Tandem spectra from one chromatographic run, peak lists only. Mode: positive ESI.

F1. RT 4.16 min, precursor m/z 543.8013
Mid-size peaks, 5–30 %:
126.0230 196.0942 213.0823 326.2024 328.2219
Big peaks, > 30 %:
116.0716 207.0926 207.1110 229.1528 342.1838

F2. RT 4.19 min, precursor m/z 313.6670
Mid-size peaks, 5–30 %:
116.0709 135.1039 160.0531 189.1095 200.1585 274.1338 296.2253 301.1376 302.0861
Big peaks, > 30 %:
273.1349

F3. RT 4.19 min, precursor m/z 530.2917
Mid-size peaks, 5–30 %:
86.0967 116.0758 235.1433 244.1049 279.1611 284.1414 315.1752 392.1228
Big peaks, > 30 %:
229.1562 530.2927

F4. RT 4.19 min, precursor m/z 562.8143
Mid-size peaks, 5–30 %:
229.0960
Big peaks, > 30 %:
118.0880 171.1501 199.1133 199.1410 229.1533 230.1532 245.1108 342.1806 344.1804

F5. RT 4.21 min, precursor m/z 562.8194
Mid-size peaks, 5–30 %:
183.1039 227.0874 472.2849
Big peaks, > 30 %:
118.0839 199.1418 229.1445 231.0867 244.1237 331.2026 344.1772

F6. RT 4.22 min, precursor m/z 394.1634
Mid-size peaks, 5–30 %:
91.0564 116.0681 246.1194 258.1253 292.1343 358.1372
Big peaks, > 30 %:
304.1411 316.1282 334.1363 394.1642

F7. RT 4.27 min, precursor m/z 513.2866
Mid-size peaks, 5–30 %:
160.1157 171.1416 209.0905 301.1955 318.6641
Big peaks, > 30 %:
199.1378 213.1175 215.1391 229.1579 245.1147

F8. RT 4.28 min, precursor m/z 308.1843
Mid-size peaks, 5–30 %:
119.0165 136.0792 151.0863 191.0294 262.1161 263.1109 290.1473 290.2053
Big peaks, > 30 %:
165.0517 182.0755

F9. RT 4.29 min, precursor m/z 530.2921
Mid-size peaks, 5–30 %:
127.0864 166.0505 167.0925 265.1092 284.1410 299.1317 360.1936
Big peaks, > 30 %:
166.0860 229.1520 264.1422

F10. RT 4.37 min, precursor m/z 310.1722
Mid-size peaks, 5–30 %:
104.0506 117.0933 129.1027 156.0832 193.0971 264.1275 264.1633 291.2008 304.1595
Big peaks, > 30 %:
310.1756

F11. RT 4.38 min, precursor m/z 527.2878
Mid-size peaks, 5–30 %:
116.0718 164.1189 201.0669 213.1597 228.1377 230.1565 250.1651 299.1254 346.1512
Big peaks, > 30 %:
229.1527

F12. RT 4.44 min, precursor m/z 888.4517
Small peaks, ≤ 5 %:
506.2324
Mid-size peaks, 5–30 %:
229.1482 245.1190 286.1703 359.1479 384.2351 385.2328 506.2147 888.4486
Big peaks, > 30 %:
383.2281

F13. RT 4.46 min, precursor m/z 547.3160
Small peaks, ≤ 5 %:
197.1338 217.1312 229.1503 342.1670 373.1716
Mid-size peaks, 5–30 %:
239.2107 246.1123 267.2014 455.2562
Big peaks, > 30 %:
245.1104

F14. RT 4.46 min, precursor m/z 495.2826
Mid-size peaks, 5–30 %:
86.0979 203.1530 230.1487 230.1676 245.1258 348.2297
Big peaks, > 30 %:
165.0999 221.1636 320.2311 495.2873

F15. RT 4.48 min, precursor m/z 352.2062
Mid-size peaks, 5–30 %:
110.0582 143.1182 175.0879 199.0749 221.0387 251.1047 297.2413 307.2188 331.2984
Big peaks, > 30 %:
352.2101

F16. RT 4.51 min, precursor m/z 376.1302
Mid-size peaks, 5–30 %:
176.1168 185.0774 214.0625 225.0729 244.1566 264.1111 303.0012 322.1318 353.1739
Big peaks, > 30 %:
376.1338

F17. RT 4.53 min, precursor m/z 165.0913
Mid-size peaks, 5–30 %:
124.0880 148.0819
Big peaks, > 30 %:
165.0936

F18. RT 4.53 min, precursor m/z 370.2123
Mid-size peaks, 5–30 %:
178.0576 206.0569 211.1450 230.1520 274.1412 301.0980 302.1276
Big peaks, > 30 %:
229.1537 273.1342 301.1305

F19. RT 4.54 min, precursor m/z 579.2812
Mid-size peaks, 5–30 %:
103.0609 148.0606 185.0765 263.1380 279.1404 335.1475
Big peaks, > 30 %:
223.1547 382.1744 432.2090 579.2836

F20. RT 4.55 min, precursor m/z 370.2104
Mid-size peaks, 5–30 %:
178.0594 183.1469 211.1433 230.1550 274.1357 302.1324
Big peaks, > 30 %:
206.0545 229.1493 273.1326 301.1301

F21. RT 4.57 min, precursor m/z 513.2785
Mid-size peaks, 5–30 %:
171.1397 197.1554 199.0877 199.1436 213.1197 254.2339 295.1697
Big peaks, > 30 %:
229.1539 245.1148 246.1153

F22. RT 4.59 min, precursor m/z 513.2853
Mid-size peaks, 5–30 %:
169.1252 171.1498 213.1142 244.0537 247.1140 358.2086 449.2238 481.0791
Big peaks, > 30 %:
245.1072 342.1627

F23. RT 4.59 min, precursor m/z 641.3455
Mid-size peaks, 5–30 %:
227.1035 229.1462 245.1214 289.1749 310.1801 326.1776 342.1809 354.2038 427.2634
Big peaks, > 30 %:
344.1834

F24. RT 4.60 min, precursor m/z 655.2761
Mid-size peaks, 5–30 %:
184.1106 245.1143 246.1109 560.2244 582.2396 596.2744 652.3879
Big peaks, > 30 %:
229.1523 244.1266 655.2770

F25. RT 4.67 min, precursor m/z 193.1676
Mid-size peaks, 5–30 %:
137.1101 165.1013 175.0820 177.1025
Big peaks, > 30 %:
193.1669

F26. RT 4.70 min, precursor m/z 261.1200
Mid-size peaks, 5–30 %:
221.1987
Big peaks, > 30 %:
129.0422 219.1128

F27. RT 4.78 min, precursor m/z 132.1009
Big peaks, > 30 %:
86.0970 132.1025

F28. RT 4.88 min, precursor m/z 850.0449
Mid-size peaks, 5–30 %:
172.9872 245.0001 267.9419 478.1886 675.9882 678.1990 807.8845 809.9874
Big peaks, > 30 %:
808.0061 809.0035

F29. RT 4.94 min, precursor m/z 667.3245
Small peaks, ≤ 5 %:
185.0772 213.0323 229.1552 439.1715
Mid-size peaks, 5–30 %:
167.0598 213.0627 265.1123 293.1104
Big peaks, > 30 %:
264.1129 292.1061

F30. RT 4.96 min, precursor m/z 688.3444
Mid-size peaks, 5–30 %:
336.1562 688.3419
Big peaks, > 30 %:
183.1484 211.1425 250.0593 268.0693 326.2074 335.1471 363.1424 573.2779

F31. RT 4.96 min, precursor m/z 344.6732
Mid-size peaks, 5–30 %:
116.0413 197.1038 211.1496 251.0730 267.0817
Big peaks, > 30 %:
116.0671 250.0705 268.0695 335.1487 336.1512

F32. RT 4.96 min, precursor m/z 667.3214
Mid-size peaks, 5–30 %:
168.0617 186.0731 215.1367 292.0792 293.1200 294.1183 326.8531 360.1887
Big peaks, > 30 %:
264.1129 292.1096

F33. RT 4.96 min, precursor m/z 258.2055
Mid-size peaks, 5–30 %:
86.0982 103.0757 127.1101 133.1083 197.1273 212.1521 240.1966 256.2590
Big peaks, > 30 %:
132.1026 258.2019

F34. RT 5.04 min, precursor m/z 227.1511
Small peaks, ≤ 5 %:
181.0940 183.1087
Big peaks, > 30 %:
227.1498

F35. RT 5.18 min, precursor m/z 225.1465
Mid-size peaks, 5–30 %:
106.0668 124.0845 196.9706 197.1889 199.0818
Big peaks, > 30 %:
225.1464

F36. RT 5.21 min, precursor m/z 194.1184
Big peaks, > 30 %:
151.1222 167.0558 167.0688

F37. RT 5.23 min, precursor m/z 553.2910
Mid-size peaks, 5–30 %:
107.0857 123.1126 135.0751 140.1108 175.1296 416.2204
Big peaks, > 30 %:
119.0835 139.0636 139.0852 415.2118

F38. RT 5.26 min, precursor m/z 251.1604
Mid-size peaks, 5–30 %:
117.0812 195.1080 217.0534 227.9377 229.0295
Big peaks, > 30 %:
251.1575

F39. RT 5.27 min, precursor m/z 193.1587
Mid-size peaks, 5–30 %:
193.1387
Big peaks, > 30 %:
193.1664

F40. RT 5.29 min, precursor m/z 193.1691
Big peaks, > 30 %:
93.0682 95.0509 174.9533

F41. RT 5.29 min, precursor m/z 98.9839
Big peaks, > 30 %:
98.9838

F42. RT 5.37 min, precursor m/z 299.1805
Mid-size peaks, 5–30 %:
142.9550 201.1273 215.8855 229.0174 239.1560 240.0694 240.2298 257.2486 258.2607
Big peaks, > 30 %:
299.1796

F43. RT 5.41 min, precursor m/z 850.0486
Mid-size peaks, 5–30 %:
236.9472 245.9402 411.2940 431.9458 518.9771 695.9782 807.9225 808.9911
Big peaks, > 30 %:
807.9965 850.0541

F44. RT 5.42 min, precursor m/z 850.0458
Mid-size peaks, 5–30 %:
251.9132 317.9363 319.9389 359.9531 675.9764 807.9045 809.0002 810.0021
Big peaks, > 30 %:
807.9981 850.0462

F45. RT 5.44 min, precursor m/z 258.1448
Mid-size peaks, 5–30 %:
156.0575 191.1728 201.0719 212.1196 212.7631 214.1232 222.1811
Big peaks, > 30 %:
258.1439

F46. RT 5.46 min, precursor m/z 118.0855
Mid-size peaks, 5–30 %:
78.9880
Big peaks, > 30 %:
118.0863

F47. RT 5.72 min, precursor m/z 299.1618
Mid-size peaks, 5–30 %:
257.0318
Big peaks, > 30 %:
116.0716 205.1985 232.8950 235.1202 240.2301 257.2280

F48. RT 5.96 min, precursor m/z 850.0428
Mid-size peaks, 5–30 %:
198.1256 245.9332 299.9178 655.9594 676.9690 696.0051
Big peaks, > 30 %:
675.9958 808.0022 808.9854 850.0333

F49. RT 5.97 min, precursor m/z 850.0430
Mid-size peaks, 5–30 %:
175.9886 236.9552 299.1535 319.9218 404.9631 406.7589 563.9415 807.9096 809.0038
Big peaks, > 30 %:
808.0078

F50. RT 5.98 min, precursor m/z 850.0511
Mid-size peaks, 5–30 %:
319.9275 431.9461 543.9568 563.9742 657.9828 675.9626 807.9123 809.0111
Big peaks, > 30 %:
807.9979 850.0413

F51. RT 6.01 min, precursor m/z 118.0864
Mid-size peaks, 5–30 %:
118.0621
Big peaks, > 30 %:
118.0860

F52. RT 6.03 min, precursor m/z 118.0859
Mid-size peaks, 5–30 %:
117.9687 118.2397
Big peaks, > 30 %:
118.0813

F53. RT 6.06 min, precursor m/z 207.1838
Mid-size peaks, 5–30 %:
149.0528 151.1249
Big peaks, > 30 %:
152.1345 207.1814

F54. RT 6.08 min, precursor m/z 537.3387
Mid-size peaks, 5–30 %:
155.0574 185.0773 205.0818 242.2733 283.0847 340.1419 378.2696 405.2083 512.2242
Big peaks, > 30 %:
537.3433

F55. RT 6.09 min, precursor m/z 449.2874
Big peaks, > 30 %:
101.0386 137.0336 235.1643 247.2471 253.1112 271.1013 275.9173 337.0149 366.0378 447.3465

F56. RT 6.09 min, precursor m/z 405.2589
Mid-size peaks, 5–30 %:
398.1480
Big peaks, > 30 %:
347.0105 347.9950 364.0009 382.2640

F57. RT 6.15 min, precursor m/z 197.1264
Small peaks, ≤ 5 %:
80.9449 180.0931 181.0994
Mid-size peaks, 5–30 %:
169.1283 172.9707
Big peaks, > 30 %:
197.1254

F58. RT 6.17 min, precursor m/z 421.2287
Mid-size peaks, 5–30 %:
146.9802 156.0667 215.9871 254.1250 282.1417 321.1296 325.1982 398.1995
Big peaks, > 30 %:
419.1823 421.2262

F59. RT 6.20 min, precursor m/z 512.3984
Mid-size peaks, 5–30 %:
123.1135 255.1417 255.2164 255.2366 281.0009 312.2561 313.2940 510.2816
Big peaks, > 30 %:
312.2896 512.3920

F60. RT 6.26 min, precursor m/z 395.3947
Mid-size peaks, 5–30 %:
148.0607 193.0115 201.1313 256.2595 274.1342 292.8074 348.0009 368.9948 377.1826
Big peaks, > 30 %:
395.3952

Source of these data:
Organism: Staphylococcus pasteuri
Mass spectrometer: maXis
This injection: material: bacterial culture supernatant extract; setting: healthy human skin isolate; medium: Tryptic Soy Broth; extract: methanol
Project: Staphylococcus healthy skin isolates
